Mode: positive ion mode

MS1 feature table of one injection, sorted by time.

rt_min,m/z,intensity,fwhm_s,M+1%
1.36,157.019,3.2e1,8,-
1.36,201.958,1.8e1,4,-
1.37,263.967,2.5e1,3,-
1.37,407.996,1.6e1,5,-
1.39,158.963,1.9e1,5,-
1.39,215.019,1.8e1,6,-
1.40,419.963,5.0e1,4,-
1.40,134.045,1.7e1,10,-
1.41,435.969,3.2e1,7,-
1.41,453.972,3.0e1,6,-
1.41,418.951,1.8e1,3,-
1.41,286.978,1.6e1,5,-
1.42,419.969,6.1e1,3,-
1.42,401.960,3.1e1,5,-
1.42,130.051,1.6e1,4,-
1.43,104.055,5.3e1,6,-
1.43,269.976,3.4e1,5,-
1.43,431.960,3.1e1,5,-
1.43,314.980,1.9e1,4,-
1.45,128.951,2.0e1,4,-
1.45,432.977,2.0e1,5,-
1.47,335.951,2.4e1,5,-
1.47,465.979,1.7e1,5,-
1.48,452.990,3.6e1,4,-
1.48,463.995,1.9e1,3,-
1.49,405.989,6.4e1,4,-
1.49,222.065,5.9e1,5,-
1.49,244.997,4.1e1,6,-
1.50,143.035,6.7e1,5,-
1.50,227.020,5.9e1,6,-
1.50,435.976,2.7e1,5,-
1.50,148.066,2.5e1,10,-
1.50,445.975,2.2e1,3,-
1.50,347.978,2.1e1,4,-
1.51,409.021,5.1e1,5,-
1.51,431.953,2.4e1,4,-
1.51,228.051,2.2e1,5,-
1.51,588.067,1.6e1,5,-
1.51,111.010,6.6e1,6,-
1.51,215.023,5.0e1,4,-
1.51,682.923,3.3e1,3,-
1.51,189.126,3.3e1,4,-
1.51,391.994,3.3e1,5,-
1.51,407.032,3.1e1,4,-
1.51,166.065,1.8e1,4,-
1.52,111.012,6.8e1,5,-
1.52,394.994,6.3e1,4,-
1.52,335.958,4.7e1,3,-
1.52,338.191,4.2e1,3,-
1.52,147.034,4.1e1,6,-
1.52,367.007,3.3e1,5,-
1.52,683.930,3.1e1,2,-
1.52,187.111,2.6e1,4,-
1.52,874.932,2.2e1,2,-
1.52,307.084,2.0e1,6,-
1.52,492.905,1.8e1,4,-
1.53,409.027,6.0e1,4,-
1.53,263.965,4.0e1,6,-
1.53,175.028,3.5e1,4,-
1.53,673.191,3.4e1,3,-
1.53,287.978,3.2e1,10,-
1.55,175.120,1.9e1,4,-
1.56,348.077,4.9e1,3,-
1.58,113.967,4.3e1,14,-
1.58,381.084,3.9e1,4,-
1.59,346.124,2.9e1,3,21
1.60,228.972,4.4e1,6,-
1.62,211.967,1.6e1,4,-
1.63,211.971,2.1e1,6,-
1.64,139.009,2.1e1,7,-
1.65,229.156,2.5e1,6,-
1.66,170.086,2.7e1,8,-
1.70,130.971,3.2e1,13,-
1.70,186.956,1.7e1,8,-
1.72,143.961,2.2e1,6,-
1.73,124.053,3.1e1,9,-
1.78,141.963,6.5e1,20,-
1.78,348.078,2.6e1,5,-
1.79,130.969,3.2e1,4,-
1.80,121.068,3.7e1,10,-
1.81,130.052,6.8e1,4,-
1.81,538.135,3.7e1,3,-
1.82,696.092,5.4e1,4,-
1.82,385.087,4.1e1,3,-
1.82,190.073,1.7e1,4,-
1.83,143.965,1.9e1,7,-
1.84,113.037,6.7e1,3,-
1.84,245.080,2.3e1,3,-
1.86,205.039,5.3e1,10,-
1.86,205.125,2.2e1,5,-
1.88,666.080,7.0e1,4,-
1.88,408.004,6.7e1,3,-
1.88,166.062,6.6e1,5,-
1.88,298.571,4.5e1,3,-
1.88,524.199,3.0e1,5,-
1.89,269.167,7.1e1,3,-
1.89,355.080,6.9e1,4,-
1.89,275.019,4.1e1,5,-
1.89,308.578,2.6e1,5,-
1.89,409.091,2.1e1,2,-
1.89,217.957,3.5e1,3,-
1.89,290.991,3.0e1,2,-
1.89,347.058,2.2e1,4,-
1.89,279.105,1.7e1,4,-
1.90,241.160,6.2e1,7,-
1.90,219.056,2.2e1,6,-
1.92,189.129,4.5e1,4,-
1.92,159.034,2.7e1,6,-
1.96,133.108,5.9e1,3,-
1.96,462.258,4.0e1,6,-
1.98,247.132,3.2e1,3,-
1.99,121.067,2.3e1,4,-
2.00,311.135,2.0e1,4,-
2.02,233.153,4.6e1,3,-
2.02,780.317,2.7e1,4,-
2.03,116.074,4.4e1,4,-
2.03,258.147,4.1e1,3,-
2.03,288.209,3.8e1,4,-
2.03,385.265,2.3e1,3,-
2.05,447.199,2.0e1,3,-
2.06,186.079,1.8e1,4,-
2.06,258.150,2.9e1,2,-
2.07,136.076,1.9e1,4,-
2.09,241.161,2.6e1,6,-
2.09,260.164,2.1e1,3,-
2.10,261.147,6.6e1,4,-
2.10,143.119,2.2e1,2,-
2.12,184.065,2.9e1,4,-
2.12,111.024,2.3e1,3,-
2.14,268.109,3.3e1,5,-
2.15,112.962,1.7e1,3,-
2.16,307.083,3.3e1,5,-
2.16,348.076,2.3e1,4,-
2.17,203.145,4.5e1,3,-
2.19,481.108,3.4e1,4,-
2.20,420.113,2.6e1,3,-
2.20,574.139,1.7e1,4,-
2.21,130.970,5.8e1,28,-
2.21,568.146,4.4e1,4,-
2.22,114.973,1.9e1,6,-
2.24,111.021,2.0e1,13,-
2.27,160.080,5.1e1,2,-
2.27,296.129,3.4e1,3,-
2.27,206.109,2.1e1,3,-
2.27,151.098,1.9e1,3,-
2.27,323.072,1.9e1,5,-
2.28,158.011,1.7e1,4,-
2.30,356.020,4.1e1,3,-
2.30,347.197,2.5e1,4,-
2.30,140.050,1.9e1,4,-
2.32,388.224,3.4e1,5,-
2.32,303.150,2.1e1,3,-
2.33,189.127,6.0e1,2,-
2.36,128.955,5.2e1,31,-
2.36,179.056,2.8e1,7,-
2.37,297.107,2.9e1,3,-
2.37,215.145,2.8e1,6,-
2.37,186.961,2.7e1,11,-
2.38,128.955,5.1e1,19,-
2.38,179.051,2.3e1,3,-
2.38,203.057,1.6e1,4,-
2.40,111.023,1.9e1,3,-
2.42,535.135,2.7e1,2,-
2.43,336.051,2.1e1,4,-
2.44,202.952,1.6e1,4,-
2.44,169.053,5.4e1,2,-
2.45,145.933,1.7e1,3,-
2.46,186.963,3.1e1,7,-
2.48,368.151,2.1e1,4,-
2.49,215.143,2.2e1,3,-
2.50,286.178,6.5e1,2,-
2.50,116.072,3.5e1,2,-
2.51,321.044,5.4e1,2,-
2.51,189.960,5.2e1,3,-
2.51,348.007,3.0e1,2,-
2.52,233.990,4.8e1,2,-
2.52,279.107,4.3e1,3,-
2.52,171.034,2.6e1,3,-
2.55,103.057,5.2e1,3,-
2.55,322.216,2.5e1,2,-
2.55,120.351,2.2e1,2,-
2.56,338.106,2.6e1,7,-
2.56,331.200,1.7e1,2,-
2.59,137.062,6.3e1,5,-
2.59,179.074,3.9e1,3,-
2.59,344.090,3.3e1,3,-
2.60,745.380,3.0e1,6,-
2.60,111.020,2.5e1,13,-
2.60,158.007,2.1e1,20,-
2.60,434.164,4.7e1,5,-
2.61,113.967,6.9e1,36,-
2.61,368.105,6.1e1,4,-
2.62,141.962,5.1e1,16,-
2.63,295.135,2.5e1,4,-
2.64,384.023,2.3e1,2,-
2.64,228.140,1.8e1,4,-
2.65,390.197,2.0e1,3,-
2.66,261.045,5.0e1,3,-
2.66,318.198,4.1e1,2,-
2.66,370.009,5.5e1,4,-
2.66,171.070,2.7e1,3,-
2.66,157.139,1.8e1,5,-
2.70,128.954,5.0e1,5,-
2.71,202.112,6.0e1,3,-
2.71,233.157,3.5e1,2,-
2.71,308.094,7.3e1,4,-
2.71,422.168,3.4e1,5,-
2.72,132.105,1.7e1,3,-
2.73,186.958,3.3e1,9,-
2.73,201.129,3.2e1,5,-
2.73,173.132,3.0e1,4,-
2.74,290.177,3.7e1,3,-
2.74,111.984,1.6e1,9,-
2.77,158.082,1.9e1,7,-
2.77,111.987,1.7e1,5,-
2.78,111.022,2.7e1,10,-
2.78,516.233,2.6e1,5,-
2.78,316.185,1.7e1,2,-
2.78,275.025,1.6e1,3,-
2.79,186.963,3.5e1,13,-
2.83,346.208,2.1e1,4,-
2.85,330.999,1.6e1,2,-
2.87,132.107,3.6e1,4,-
2.90,288.197,2.9e1,4,-
2.92,476.189,3.9e1,3,-
2.93,247.133,4.2e1,3,-
2.93,335.115,4.8e1,4,-
2.93,350.072,4.5e1,2,-
2.93,135.105,4.5e1,3,-
2.94,168.068,3.4e1,3,-
2.94,328.204,2.4e1,3,-
2.95,229.161,3.6e1,8,-
2.97,359.229,3.0e1,5,-
2.98,235.067,2.5e1,4,-
2.99,158.008,2.4e1,22,-
3.02,128.955,5.5e1,21,-
3.02,146.060,2.7e1,3,-
3.02,112.018,1.6e1,27,-
3.04,186.963,3.4e1,7,-
3.06,757.188,2.1e1,5,-
3.07,111.022,3.1e1,24,-
3.08,154.996,1.6e1,4,-
3.10,253.124,6.0e1,3,-
3.10,235.147,6.6e1,3,-
3.11,111.984,2.0e1,3,-
3.14,348.175,1.7e1,4,-
3.18,141.964,5.1e1,42,-
3.19,700.169,2.7e1,5,-
3.21,209.099,1.7e1,6,-
3.22,483.054,6.9e1,3,-
3.22,249.079,4.3e1,3,-
3.22,113.063,3.1e1,3,-
3.22,411.093,2.3e1,3,-
3.23,406.137,5.5e1,5,-
3.23,376.183,2.1e1,5,-
3.24,267.138,5.6e1,3,-
3.24,787.195,4.5e1,3,-
3.25,302.129,2.8e1,4,-
3.25,145.935,1.8e1,8,-
3.27,265.149,2.2e1,3,-
3.29,186.959,3.3e1,8,-
3.29,494.171,3.1e1,3,-
3.32,113.967,6.9e1,51,-
3.32,277.126,5.1e1,2,-
3.32,419.126,3.1e1,3,-
3.35,265.157,3.1e1,3,-
3.35,727.201,2.4e1,4,-
3.37,186.963,3.6e1,6,-
3.37,130.971,7.0e1,72,-
3.37,581.149,2.8e1,6,-
3.37,916.249,2.4e1,2,-
3.39,114.093,2.3e1,3,-
3.39,114.972,1.8e1,19,-
3.41,599.175,4.9e1,4,-
3.41,552.258,3.9e1,4,-
3.43,465.139,1.9e1,3,-
3.44,128.955,5.3e1,48,-
3.44,503.219,2.9e1,3,-
3.44,147.052,2.1e1,7,-
3.45,141.963,5.0e1,46,-
3.48,279.141,1.8e1,3,-
3.53,433.233,2.6e1,3,-
3.55,363.106,6.6e1,2,-
3.55,703.214,6.5e1,3,-
3.55,163.099,5.8e1,2,-
3.55,743.208,5.6e1,3,-
3.55,127.079,5.2e1,2,-
3.55,342.186,4.2e1,3,-
3.55,457.113,3.7e1,4,-
3.55,595.300,2.6e1,3,-
3.55,349.116,1.9e1,3,-
3.56,377.183,1.6e1,4,-
3.57,438.194,6.6e1,2,-
3.58,295.134,5.9e1,2,-
3.58,158.008,2.2e1,18,-
3.59,318.039,2.0e1,4,-
3.60,634.069,7.1e1,2,-
3.60,597.154,4.5e1,3,-
3.61,680.070,5.0e1,3,-
3.61,338.553,3.2e1,4,-
3.61,595.144,2.1e1,4,-
3.64,130.160,3.2e1,4,-
3.65,728.210,3.0e1,3,-
3.66,295.172,6.9e1,3,-
3.66,186.959,3.6e1,10,-
3.66,757.198,2.2e1,6,-
3.66,845.207,2.0e1,3,-
3.70,147.046,3.0e1,3,-
3.70,407.168,2.0e1,5,-
3.71,243.051,2.9e1,4,-
3.72,467.127,2.5e1,4,-
3.73,182.969,1.9e1,7,-
3.74,111.985,1.7e1,8,-
3.75,668.347,1.6e1,5,-
3.76,130.970,5.8e1,20,-
3.76,158.006,2.1e1,13,-
3.77,408.183,7.3e1,3,-
3.78,743.204,5.8e1,7,-
3.78,207.073,1.7e1,3,-
3.79,332.224,2.2e1,3,-
3.80,1742.456,5.4e1,3,-
3.80,635.071,4.8e1,3,-
3.80,609.122,4.1e1,5,-
3.80,338.556,3.8e1,3,-
3.80,675.098,3.0e1,5,-
3.80,1218.244,2.1e1,4,-
3.80,636.092,2.0e1,3,-
3.81,681.082,5.0e1,6,-
3.81,608.607,5.0e1,3,-
3.81,603.135,4.1e1,2,-
3.81,318.207,2.7e1,4,-
3.81,318.037,2.1e1,2,-
3.81,177.060,2.4e1,5,-
3.84,473.252,2.1e1,4,-
3.85,597.153,5.3e1,6,-
3.85,338.550,4.4e1,5,30
3.85,431.278,3.5e1,3,-
3.85,1795.371,3.0e1,6,-
3.85,924.628,2.9e1,5,42
3.85,634.559,2.9e1,3,-
3.86,461.102,2.4e1,5,-
3.87,1726.458,5.8e1,2,-
3.87,422.166,3.9e1,3,-
3.87,599.612,3.0e1,3,-
3.87,302.211,2.3e1,4,-
3.87,1201.246,1.6e1,3,-
3.88,592.118,6.7e1,2,-
3.88,1183.241,6.2e1,2,50
3.88,445.119,3.0e1,3,-
3.88,851.164,2.5e1,2,-
3.89,328.037,3.2e1,3,-
3.91,1229.240,4.4e1,3,-
3.92,209.159,7.3e1,3,-
3.92,667.106,6.0e1,3,-
3.92,385.134,4.1e1,2,-
3.92,649.124,3.3e1,5,-
3.92,1785.459,2.2e1,2,-
3.92,627.162,5.3e1,4,-
3.92,1886.401,2.6e1,2,-
3.93,1832.475,6.9e1,2,-
3.93,663.089,2.3e1,4,-
3.94,545.045,3.8e1,4,-
3.94,447.088,3.4e1,3,-
3.94,333.044,2.9e1,3,-
3.96,1000.124,2.1e1,4,-
3.97,422.172,3.8e1,5,-
3.97,186.963,3.5e1,9,-
3.98,128.956,5.2e1,14,-
3.98,552.306,3.6e1,3,-
3.98,614.161,3.4e1,3,-
3.98,593.166,2.1e1,3,-
4.00,435.985,5.6e1,6,-
4.00,353.057,3.8e1,4,-
4.00,477.015,1.8e1,4,-
4.01,582.158,7.3e1,5,-
4.01,726.027,5.0e1,4,63
4.01,583.171,1.9e1,5,-
4.02,209.159,5.9e1,3,-
4.02,442.135,4.5e1,4,-
4.02,353.049,3.9e1,4,-
4.02,263.147,3.2e1,3,-
4.02,443.143,2.5e1,3,-
4.02,111.987,1.7e1,3,-
4.03,272.117,6.7e1,3,-
4.03,130.972,5.3e1,6,-
4.03,661.306,2.2e1,2,-
4.04,186.958,2.6e1,7,-
4.05,1182.219,5.0e1,3,-
4.05,433.115,4.3e1,4,-
4.05,566.851,3.5e1,4,-
4.05,417.257,1.7e1,3,-
4.06,664.088,5.3e1,4,-
4.06,619.082,4.4e1,3,-
4.06,246.196,4.2e1,2,-
4.06,587.142,4.2e1,3,-
4.06,330.554,3.4e1,3,32
4.06,603.104,2.9e1,4,-
4.06,445.114,2.9e1,4,-
4.06,158.004,1.7e1,5,-
4.07,596.168,3.1e1,4,-
